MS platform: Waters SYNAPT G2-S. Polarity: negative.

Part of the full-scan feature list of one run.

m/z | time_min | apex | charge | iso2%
309.142 | 16.47 | 1.6e3 | 1 | -
250.147 | 16.47 | 5.5e2 | - | -
934.766 | 16.47 | 5.1e2 | - | -
154.983 | 16.52 | 2.2e3 | - | -
196.031 | 16.52 | 1.3e3 | - | -
241.146 | 16.52 | 7.7e2 | - | -
922.767 | 16.52 | 5.5e2 | - | -
745.654 | 16.52 | 5.5e2 | - | -
313.234 | 16.52 | 5.4e2 | - | -
1055.780 | 16.52 | 5.3e2 | - | -
771.666 | 16.52 | 4.7e2 | - | -
339.247 | 16.52 | 4.0e2 | - | -
180.085 | 16.52 | 3.8e2 | - | -
293.174 | 16.57 | 1.2e4 | 1 | -
159.985 | 16.57 | 1.3e3 | - | -
966.789 | 16.57 | 1.2e3 | - | -
658.356 | 16.57 | 7.1e2 | - | -
992.804 | 16.57 | 7.0e2 | - | -
267.158 | 16.57 | 5.8e2 | - | -
401.111 | 16.57 | 5.6e2 | - | -
348.946 | 16.57 | 5.4e2 | - | -
285.242 | 16.57 | 4.8e2 | - | -
249.188 | 16.57 | 4.6e2 | - | -
198.973 | 16.57 | 4.1e2 | - | -
241.049 | 16.57 | 3.9e2 | - | -
309.203 | 16.57 | 3.8e2 | - | -
294.948 | 16.63 | 4.9e3 | - | -
271.227 | 16.63 | 1.6e3 | - | -
211.102 | 16.63 | 8.0e2 | - | -
948.783 | 16.63 | 7.7e2 | - | -
156.990 | 16.63 | 6.6e2 | - | -
938.760 | 16.63 | 5.4e2 | - | -
285.205 | 16.63 | 5.4e2 | - | -
832.596 | 16.63 | 5.1e2 | - | -
924.741 | 16.63 | 4.8e2 | - | -
333.201 | 16.63 | 4.1e2 | - | -
243.955 | 16.63 | 3.9e2 | - | -
710.580 | 16.63 | 3.9e2 | - | -
946.767 | 16.63 | 3.9e2 | - | -
808.714 | 16.68 | 1.4e3 | - | -
200.969 | 16.68 | 1.3e3 | - | -
936.782 | 16.68 | 7.0e2 | - | -
239.068 | 16.68 | 5.9e2 | - | -
395.232 | 16.68 | 5.3e2 | - | -
193.166 | 16.68 | 5.2e2 | - | -
277.181 | 16.68 | 5.0e2 | - | -
740.439 | 16.68 | 4.9e2 | - | -
616.315 | 16.68 | 4.6e2 | - | -
249.117 | 16.68 | 3.9e2 | - | -
962.794 | 16.73 | 7.6e2 | 1 | -
197.969 | 16.73 | 6.1e2 | - | -
716.424 | 16.73 | 5.5e2 | - | -
84.950 | 16.73 | 5.0e2 | - | -
193.094 | 16.73 | 4.7e2 | - | -
952.770 | 16.73 | 4.5e2 | - | -
93.057 | 16.73 | 4.4e2 | - | -
315.249 | 16.73 | 4.2e2 | - | -
269.139 | 16.73 | 4.0e2 | - | -
209.087 | 16.73 | 3.9e2 | - | -
877.595 | 16.78 | 3.1e3 | 1 | -
920.638 | 16.78 | 2.1e3 | 1 | 25
987.708 | 16.78 | 1.1e3 | 1 | -
295.949 | 16.78 | 8.7e2 | - | -
281.175 | 16.78 | 7.2e2 | - | -
167.115 | 16.78 | 5.2e2 | - | -
880.598 | 16.78 | 5.2e2 | - | -
544.283 | 16.78 | 5.2e2 | - | -
292.947 | 16.78 | 5.0e2 | - | -
473.286 | 16.78 | 4.3e2 | - | -
215.170 | 16.78 | 3.8e2 | - | -
158.984 | 16.83 | 1.1e4 | - | -
236.108 | 16.83 | 2.9e3 | - | -
137.034 | 16.83 | 2.0e3 | - | -
221.158 | 16.83 | 2.0e3 | - | -
134.905 | 16.83 | 1.6e3 | - | -
310.170 | 16.83 | 1.1e3 | - | -
274.981 | 16.83 | 1.1e3 | - | -
950.794 | 16.83 | 9.1e2 | - | -
220.151 | 16.83 | 8.3e2 | - | -
310.923 | 16.83 | 7.7e2 | - | -
429.136 | 16.83 | 7.4e2 | - | -
831.595 | 16.83 | 6.9e2 | - | -
308.913 | 16.83 | 6.6e2 | - | -
311.181 | 16.83 | 6.4e2 | - | -
315.177 | 16.83 | 5.8e2 | - | -
325.160 | 16.83 | 5.7e2 | - | -
409.296 | 16.83 | 5.1e2 | - | -
239.063 | 16.83 | 4.6e2 | - | -
569.304 | 16.83 | 4.5e2 | - | -
216.941 | 16.83 | 4.1e2 | - | -
874.645 | 16.83 | 4.0e2 | - | -
356.906 | 16.83 | 3.8e2 | - | -
204.976 | 16.88 | 1.4e3 | - | -
976.809 | 16.88 | 9.4e2 | 1 | -
361.156 | 16.88 | 8.3e2 | - | -
222.845 | 16.88 | 4.1e2 | - | -
1101.780 | 16.96 | 6.7e2 | - | -
964.806 | 16.96 | 6.2e2 | - | -
724.453 | 16.96 | 6.0e2 | - | -
186.120 | 16.96 | 5.3e2 | - | -
